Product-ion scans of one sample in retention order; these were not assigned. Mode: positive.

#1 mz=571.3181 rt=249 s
86.096 353
120.082 237
129.101 431
136.075 538
166.086 254
199.178 204
201.126 134
249.159 341
256.170 123
258.145 999
259.147 213
265.152 551
293.113 139
362.207 143

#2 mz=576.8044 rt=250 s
120.080 775
219.150 999
220.149 181
230.074 150
247.146 297
248.147 101
288.201 113
417.239 124
453.747 78
476.207 123
564.308 421
565.312 258
574.807 78
576.805 380

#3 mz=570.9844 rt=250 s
129.105 461
136.075 182
145.060 229
201.123 285
217.136 177
230.155 229
249.155 216
258.146 999
362.207 422
371.228 274
439.317 210
490.909 178
506.338 260
527.642 186

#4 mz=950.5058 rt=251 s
116.070 323
240.166 134
415.233 130
415.270 132
535.279 185
632.336 212
673.339 160
690.867 137
729.392 999
730.397 466
731.379 172
732.388 168
876.477 368
877.468 366

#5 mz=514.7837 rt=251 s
86.096 139
120.082 69
143.119 115
171.111 288
199.178 87
227.175 205
231.171 284
239.172 90
284.196 999
285.204 96
369.287 96
397.277 180
398.287 73
496.345 84

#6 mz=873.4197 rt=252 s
256.171 88
388.098 444
473.192 285
501.180 613
502.186 180
503.200 134
572.220 999
573.232 207
643.255 623
644.255 296
756.338 270
756.430 84
757.341 181
870.126 123

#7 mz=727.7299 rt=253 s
187.105 49
187.144 999
188.144 63
215.138 551
216.146 57
330.167 235
349.152 69
436.780 45
517.237 53
573.268 53
592.864 44
704.362 67
721.730 104
727.726 386

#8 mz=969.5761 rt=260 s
324.231 79
413.219 78
423.291 83
547.288 846
548.290 381
572.236 125
644.253 69
730.381 72
743.407 325
744.421 72
756.349 119
919.228 70
951.553 73
969.589 999

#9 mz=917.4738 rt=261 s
373.195 207
597.331 190
598.358 207
604.302 197
744.163 222
744.379 186
773.850 210
843.433 209
886.422 212
886.596 197
915.040 314
915.178 266
915.422 201
917.474 999

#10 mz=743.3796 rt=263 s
129.103 60
215.139 999
216.140 154
328.221 104
369.176 55
465.219 89
480.181 63
549.572 59
587.296 65
643.266 65
667.649 71
698.135 55
734.858 62
743.372 330

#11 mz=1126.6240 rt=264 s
139.060 43
172.067 34
225.110 41
292.108 38
890.744 34
938.961 33
987.565 35
1008.978 42
1059.735 36
1075.445 42
1099.256 42
1124.496 58
1124.839 34
1126.627 999

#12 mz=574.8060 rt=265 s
129.105 52
185.089 65
215.134 91
225.128 46
244.129 72
333.667 46
407.235 60
425.241 66
462.700 57
525.267 119
525.771 111
526.280 86
546.288 60
574.805 999

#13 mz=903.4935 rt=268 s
342.203 89
413.272 91
441.264 90
455.217 70
477.270 151
478.268 139
560.353 69
588.337 216
589.340 85
633.377 178
769.948 106
882.168 64
900.443 90
903.491 999

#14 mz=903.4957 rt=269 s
186.164 73
243.139 81
342.200 280
413.273 137
441.270 205
475.248 94
477.267 169
478.267 73
489.270 100
588.341 182
589.344 142
633.370 109
843.957 74
903.490 999

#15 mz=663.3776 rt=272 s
173.128 999
201.123 456
375.161 74
383.236 70
428.287 319
429.290 111
442.260 110
457.744 89
472.252 75
488.254 72
591.353 261
592.361 81
659.018 78
659.371 117

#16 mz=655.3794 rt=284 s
212.101 154
246.089 543
298.175 224
325.186 320
341.217 249
359.170 630
440.284 223
442.264 999
443.262 181
444.266 185
472.260 552
473.261 164
554.299 232
571.330 798

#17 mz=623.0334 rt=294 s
115.056 129
193.132 131
309.954 125
357.195 127
393.971 243
415.976 139
428.001 135
455.985 144
475.997 132
477.988 276
540.004 783
558.013 360
576.224 129
623.030 999

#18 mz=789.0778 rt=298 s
113.133 69
120.079 86
199.178 80
262.141 72
267.275 68
276.129 73
451.503 68
603.536 157
603.833 69
605.549 999
606.556 370
607.577 76
677.878 67
691.777 74

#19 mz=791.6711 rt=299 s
84.082 58
181.086 45
603.544 148
604.542 79
605.549 999
606.548 328
607.547 135
671.544 57
675.636 52
761.419 51
789.078 52
789.398 84
789.737 131
791.679 116

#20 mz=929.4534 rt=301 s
253.138 61
288.212 77
373.186 57
505.227 104
601.301 64
612.406 89
625.327 62
828.437 84
833.528 59
835.359 60
875.455 65
906.469 102
920.926 66
929.457 999

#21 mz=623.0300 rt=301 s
120.080 278
143.118 200
243.158 149
248.925 143
323.134 159
351.958 212
403.050 169
453.114 147
455.984 157
477.988 205
540.011 945
541.008 251
558.005 170
623.035 999

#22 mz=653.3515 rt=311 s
86.097 197
86.114 207
87.104 184
129.100 426
169.133 298
201.124 169
233.129 623
240.134 164
261.129 280
262.125 220
462.258 221
624.324 203
637.344 515
653.350 999

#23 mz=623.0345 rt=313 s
229.942 144
268.987 111
391.972 240
414.961 104
440.173 127
455.986 259
467.311 101
475.991 271
478.004 239
540.007 890
541.009 153
558.017 154
587.512 143
623.034 999

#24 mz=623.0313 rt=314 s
294.321 143
375.964 114
396.207 113
413.973 196
416.057 147
455.987 116
475.984 249
477.984 579
478.983 211
509.149 119
540.001 663
540.158 123
558.013 380
623.031 999

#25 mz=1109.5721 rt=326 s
190.056 86
242.145 96
403.181 999
404.181 96
516.265 148
517.264 95
605.521 86
615.332 81
817.383 121
861.578 84
930.453 98
949.845 83
1001.503 102
1063.187 105

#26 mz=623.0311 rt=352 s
94.074 202
158.060 155
186.140 165
215.149 153
217.131 160
227.158 155
353.971 149
413.970 217
415.959 206
534.232 149
539.999 999
562.273 175
563.254 207
623.032 857

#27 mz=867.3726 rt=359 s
120.082 30
135.086 23
229.154 24
366.148 25
391.739 29
453.167 999
454.174 175
455.166 56
603.528 25
605.545 111
606.552 29
675.075 29
696.906 27
811.793 24

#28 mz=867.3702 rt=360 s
135.079 41
167.144 37
246.086 36
437.186 40
453.167 999
454.170 245
455.163 134
524.725 37
603.549 63
604.528 46
605.547 88
606.547 118
613.641 37
796.690 38

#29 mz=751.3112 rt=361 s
176.122 66
184.072 92
203.107 66
267.116 120
286.182 71
295.120 84
359.247 64
361.273 118
366.146 76
437.194 999
438.200 254
477.756 66
611.541 95
692.385 72

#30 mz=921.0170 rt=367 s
243.131 652
261.141 999
374.220 259
487.321 199
518.297 228
631.382 287
733.666 234
788.434 181
846.948 418
847.961 405
857.945 197
889.761 171
912.505 327
913.002 409

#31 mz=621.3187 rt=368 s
121.100 303
136.080 483
143.082 270
227.176 339
241.177 381
259.198 279
301.194 453
427.214 318
437.191 687
454.229 360
539.994 471
562.257 999
586.522 423
607.787 285

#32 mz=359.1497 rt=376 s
105.034 634
110.072 97
135.093 79
149.061 999
150.062 70
151.068 63
153.006 63
184.091 93
196.857 71
209.173 75
243.250 84
249.980 69
271.993 97
312.967 69

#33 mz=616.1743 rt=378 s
124.117 46
197.982 60
210.081 53
255.106 53
312.237 48
319.285 47
337.112 111
496.255 50
557.161 164
558.163 135
559.173 65
575.807 49
614.180 99
616.179 999

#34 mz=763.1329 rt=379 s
184.072 999
187.141 298
283.130 114
343.190 101
544.289 109
577.521 579
578.517 286
579.536 156
705.354 152
705.596 93
737.870 107
748.172 94
760.584 252
761.575 295

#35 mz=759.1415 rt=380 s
101.070 151
136.076 103
184.074 999
187.144 102
203.100 111
274.089 115
283.126 100
339.289 276
343.193 104
577.512 312
614.559 99
617.561 146
690.104 98
756.581 116

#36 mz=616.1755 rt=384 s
249.154 20
305.214 25
324.103 15
337.098 22
363.217 15
510.061 15
543.161 18
557.163 302
558.165 139
559.177 22
565.785 16
598.149 17
614.172 30
616.175 999

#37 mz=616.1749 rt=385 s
139.087 14
152.147 12
378.949 16
382.169 13
498.155 19
543.176 13
555.160 22
557.109 13
557.165 207
557.240 15
558.170 102
559.159 24
614.178 57
616.173 999

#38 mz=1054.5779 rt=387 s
147.074 176
337.102 72
358.170 999
389.307 70
396.168 69
471.262 110
740.435 72
827.404 72
867.928 63
896.887 66
907.559 71
934.850 74
967.858 63
1049.811 65

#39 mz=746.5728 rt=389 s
184.076 329
195.114 65
337.116 70
379.170 70
467.811 59
508.247 86
575.505 64
603.526 292
605.546 999
606.548 154
659.866 69
712.000 113
732.080 66
744.588 100

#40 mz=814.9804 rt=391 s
184.072 999
186.086 74
207.999 509
366.140 250
606.551 72
627.533 337
628.533 119
629.549 488
630.556 172
630.629 92
631.565 422
632.561 102
811.540 78
812.539 380

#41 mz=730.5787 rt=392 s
125.000 110
135.119 78
184.073 999
229.101 82
265.252 73
300.173 81
307.293 90
337.271 331
339.288 702
340.290 151
378.209 67
392.298 72
573.312 76
591.570 81

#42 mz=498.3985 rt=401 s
104.107 107
125.001 60
143.012 32
167.986 32
169.083 29
184.073 999
184.129 29
185.077 115
187.094 28
325.269 41
328.856 26
437.214 56
478.336 40
496.334 68

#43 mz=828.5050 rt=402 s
121.112 113
182.104 100
184.073 999
223.978 132
280.165 92
391.187 134
451.211 92
477.230 157
496.335 88
605.539 111
727.433 99
741.482 309
742.479 158
795.795 89

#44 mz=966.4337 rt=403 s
104.106 131
345.234 83
405.252 54
464.280 77
496.351 57
515.813 57
518.321 138
525.303 60
605.556 88
658.348 67
665.339 67
801.329 52
876.820 59
966.424 999

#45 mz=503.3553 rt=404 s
113.060 48
120.967 101
123.120 36
149.135 65
180.146 38
190.095 51
195.132 54
238.015 41
339.286 155
341.309 37
395.867 46
459.259 127
478.329 36
503.355 999

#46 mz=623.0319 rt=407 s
173.133 289
208.174 289
243.954 323
249.165 618
338.182 298
393.969 633
406.856 292
415.972 344
432.151 280
457.985 335
477.984 476
539.999 971
558.003 959
623.026 999

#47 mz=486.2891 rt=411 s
98.984 134
104.107 139
105.108 59
124.998 54
125.999 46
155.009 50
169.100 46
182.997 43
184.072 292
275.259 65
313.274 999
314.275 270
449.277 49
483.359 48

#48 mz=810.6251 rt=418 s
146.983 49
184.073 999
185.076 78
207.998 321
337.273 41
339.282 74
341.305 44
475.365 35
605.544 77
606.549 55
627.530 136
629.547 98
630.554 50
630.621 36

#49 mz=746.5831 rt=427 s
86.099 35
163.074 32
184.073 999
264.111 35
326.263 31
337.277 39
341.305 38
365.141 46
419.182 40
603.535 267
604.534 129
605.550 198
606.545 122
615.757 42

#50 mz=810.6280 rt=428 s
146.981 34
168.066 36
184.072 999
185.072 74
204.085 81
207.996 220
337.273 61
361.271 33
389.300 29
605.550 78
606.544 42
627.537 161
628.532 51
629.542 86

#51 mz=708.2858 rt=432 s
124.997 93
184.074 999
185.073 194
223.969 74
236.044 60
260.144 56
268.270 56
339.286 58
358.899 80
365.134 540
366.143 134
376.679 87
488.733 71
667.394 60

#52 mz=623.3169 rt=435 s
184.076 441
265.007 365
283.022 382
341.305 994
342.306 502
373.992 339
393.964 520
438.289 306
443.247 436
461.267 316
475.988 314
477.989 477
540.008 403
623.308 999

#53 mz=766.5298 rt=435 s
133.085 298
177.108 137
184.074 999
185.073 191
247.200 145
291.226 174
335.256 145
339.289 103
389.307 102
489.728 110
578.529 140
749.511 116
763.603 150
766.525 151

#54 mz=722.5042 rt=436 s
86.107 82
133.084 112
177.113 177
184.073 999
247.207 105
273.217 71
283.167 70
291.233 238
337.282 98
339.285 102
580.326 85
705.462 101
705.529 98
722.503 216

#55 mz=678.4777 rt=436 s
121.123 60
133.086 151
135.079 120
177.112 73
178.130 64
184.073 999
185.076 81
193.119 101
247.204 79
291.231 124
292.229 94
403.248 61
525.704 60
678.485 71

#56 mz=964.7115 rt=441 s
117.091 27
175.131 49
216.059 54
233.175 52
341.302 232
342.309 61
343.306 25
421.279 49
464.311 183
465.311 97
482.323 999
483.325 229
484.332 59
964.707 34

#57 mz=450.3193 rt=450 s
129.071 27
131.084 64
133.115 31
173.132 999
174.132 122
185.132 127
186.141 34
199.145 59
255.208 136
265.191 54
279.091 23
283.149 27
327.231 74
328.239 24

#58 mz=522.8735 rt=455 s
104.106 297
115.076 146
117.089 196
136.120 95
184.071 434
233.171 114
254.163 118
313.193 116
341.304 999
360.269 96
389.251 189
390.252 125
504.334 99
521.339 107

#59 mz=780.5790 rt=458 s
184.073 999
265.248 92
337.269 138
339.293 129
341.311 90
361.274 290
388.290 170
389.301 155
421.342 85
601.517 101
637.552 108
639.559 150
640.574 91
723.486 106

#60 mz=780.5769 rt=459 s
184.072 999
185.073 71
265.270 72
337.288 113
339.288 84
341.305 95
361.275 291
362.273 106
387.288 168
389.303 185
605.578 75
633.852 71
639.572 103
778.560 75

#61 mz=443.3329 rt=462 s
136.928 112
165.088 999
181.118 507
182.122 74
223.115 55
239.165 84
243.936 52
297.211 57
301.966 51
313.036 51
339.222 51
347.193 57
358.353 59
443.328 265

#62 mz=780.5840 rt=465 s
93.072 77
164.005 91
184.073 999
203.179 90
337.273 78
339.290 88
361.276 235
362.281 79
387.286 236
389.304 132
599.498 111
639.563 129
641.571 92
723.499 90

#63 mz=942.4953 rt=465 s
147.067 110
204.087 386
292.100 293
366.139 999
520.505 210
528.191 130
538.512 130
538.546 96
569.211 108
657.239 379
787.923 102
863.627 93
906.975 103
939.480 142

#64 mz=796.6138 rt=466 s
184.073 999
184.109 53
339.293 75
340.291 69
605.552 116
607.560 204
608.560 114
609.562 74
653.531 75
654.563 78
655.568 119
656.570 82
794.593 173
796.613 325

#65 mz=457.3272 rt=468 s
95.087 91
99.040 105
147.009 53
150.127 173
162.125 91
163.110 179
181.123 999
190.961 71
208.131 220
209.138 72
226.142 297
268.151 55
298.003 69
331.242 56

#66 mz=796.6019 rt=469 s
184.071 999
192.017 65
302.156 76
342.304 76
603.516 86
606.561 103
607.554 397
608.552 120
625.509 83
653.544 102
655.555 276
656.577 162
657.581 124
794.604 230

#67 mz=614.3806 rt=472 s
126.056 130
138.054 986
144.066 138
168.066 397
186.076 333
204.088 535
252.264 98
264.269 999
265.271 273
282.277 177
366.139 151
502.499 151
520.509 476
521.518 250

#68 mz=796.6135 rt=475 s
123.118 56
184.073 999
185.077 97
339.303 56
605.544 77
606.551 86
607.556 204
608.568 87
653.546 112
655.566 206
656.572 94
736.569 49
794.605 240
796.607 171

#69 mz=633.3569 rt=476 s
168.069 143
278.178 105
339.209 107
357.151 130
363.155 139
399.234 128
477.212 110
542.328 107
554.335 122
573.356 113
574.337 206
618.427 112
624.389 133
633.357 999

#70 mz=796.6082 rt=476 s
136.079 38
184.072 999
204.086 54
366.143 37
420.207 38
606.565 104
607.559 195
608.565 41
625.519 39
655.567 122
656.571 101
777.801 43
792.595 64
794.602 207

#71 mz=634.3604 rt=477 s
138.054 286
162.029 148
172.113 113
184.073 214
186.075 135
260.163 112
264.265 307
278.170 212
279.040 238
293.121 104
464.239 105
514.307 273
574.333 373
634.356 999

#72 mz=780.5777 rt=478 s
146.983 55
184.073 999
185.076 55
337.281 46
339.292 79
361.275 114
362.275 52
387.289 109
388.291 69
389.306 62
418.300 47
577.518 56
639.570 57
723.495 59

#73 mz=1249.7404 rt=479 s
184.075 64
366.138 156
526.246 92
603.552 66
653.357 72
701.515 70
722.574 67
734.568 59
756.559 74
773.643 82
782.559 107
864.567 66
1229.161 95
1249.731 999

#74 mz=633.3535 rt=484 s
138.055 208
184.073 115
195.042 87
261.025 101
365.090 96
366.137 158
367.169 100
388.243 88
407.384 91
492.315 110
593.808 86
626.339 96
630.610 91
633.353 999

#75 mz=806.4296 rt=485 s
135.117 62
146.987 34
184.072 999
330.208 60
337.270 37
361.275 63
362.279 58
372.213 71
605.552 85
652.828 36
683.779 35
747.405 53
749.520 43
806.433 413

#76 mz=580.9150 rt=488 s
117.092 781
175.131 898
194.151 715
215.129 575
291.211 698
367.279 575
389.255 785
390.255 603
429.278 582
447.291 999
448.297 662
479.345 494
505.344 473
531.379 498

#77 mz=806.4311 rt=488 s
146.979 62
184.072 999
337.270 147
361.275 153
387.287 74
511.284 59
603.519 64
605.560 64
620.557 68
746.402 60
747.501 54
750.536 53
804.683 57
806.431 431

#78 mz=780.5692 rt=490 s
146.981 80
184.074 999
203.175 70
361.274 229
387.288 120
389.303 99
575.512 75
599.494 213
633.350 75
637.556 93
640.564 71
641.584 98
723.495 86
780.575 97

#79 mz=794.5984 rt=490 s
125.000 26
184.073 999
185.077 80
186.076 42
267.269 30
339.287 53
341.304 49
605.548 361
606.552 487
607.554 133
655.564 75
735.521 40
737.542 61
794.599 39

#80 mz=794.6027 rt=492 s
184.074 999
185.076 89
265.252 39
339.287 93
341.303 47
352.286 45
353.287 34
605.549 444
606.552 451
607.553 188
655.562 92
735.533 58
790.624 35
794.597 65

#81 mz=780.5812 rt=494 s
135.119 54
146.988 57
184.072 999
233.223 56
307.296 106
339.289 163
361.273 197
363.295 95
387.289 134
392.292 82
418.308 66
638.550 58
639.566 67
723.497 81

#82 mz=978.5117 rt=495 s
299.151 98
366.142 220
367.141 87
424.242 129
439.313 86
443.276 89
528.180 81
545.286 110
562.325 82
630.621 92
688.546 86
729.338 86
976.501 132
978.499 999

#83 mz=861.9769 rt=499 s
184.069 235
204.086 416
366.139 291
367.139 136
520.505 566
521.501 215
599.497 175
601.512 169
603.533 999
604.538 536
604.620 135
605.552 366
606.538 123
859.531 127

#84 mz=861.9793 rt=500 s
126.053 142
184.081 197
204.089 287
350.144 150
366.133 238
500.390 131
520.513 482
521.510 233
601.518 277
602.515 193
603.531 999
604.533 390
605.556 269
844.601 167

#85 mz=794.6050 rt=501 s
168.067 47
184.073 999
185.075 94
204.086 44
264.269 57
339.285 32
341.306 49
366.136 94
605.548 429
606.552 370
607.557 162
608.556 50
655.564 64
794.594 64

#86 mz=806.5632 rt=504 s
146.979 173
184.073 999
185.078 72
186.070 44
337.267 76
339.292 49
361.275 62
366.134 58
623.494 75
625.515 199
627.519 70
749.503 118
751.518 68
803.666 44

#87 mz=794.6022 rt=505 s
138.054 35
184.073 999
185.077 73
264.269 32
339.286 48
341.305 34
366.143 33
605.549 312
606.552 443
607.554 110
608.559 30
655.564 41
791.631 33
794.606 79

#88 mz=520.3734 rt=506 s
95.088 54
98.993 62
111.113 63
135.002 48
155.010 92
184.079 70
222.245 51
348.363 999
349.364 303
350.367 56
366.370 450
367.388 87
446.331 62
520.377 73

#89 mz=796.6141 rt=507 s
184.073 999
185.077 78
204.088 36
366.136 123
564.283 41
606.567 66
607.560 59
653.565 49
655.567 143
656.566 146
792.638 53
793.429 61
794.604 371
796.609 391

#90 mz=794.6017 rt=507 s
184.073 999
185.074 37
204.087 40
339.290 50
353.286 27
366.138 28
605.548 399
606.551 304
607.556 105
655.564 48
735.531 44
737.541 39
791.622 30
794.601 95

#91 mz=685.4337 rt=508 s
98.981 16
104.103 13
124.998 18
129.050 13
138.062 20
159.104 14
184.073 999
237.153 10
250.243 16
264.270 36
521.507 12
628.416 14
683.364 15
685.434 226

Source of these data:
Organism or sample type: Homo sapiens
Instrument: maXis
Clinical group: cystic fibrosis
Material: sputum
Method: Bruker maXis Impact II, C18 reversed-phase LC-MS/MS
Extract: ethyl acetate and methanol
Project: Longitudinal CF Sputum Samples
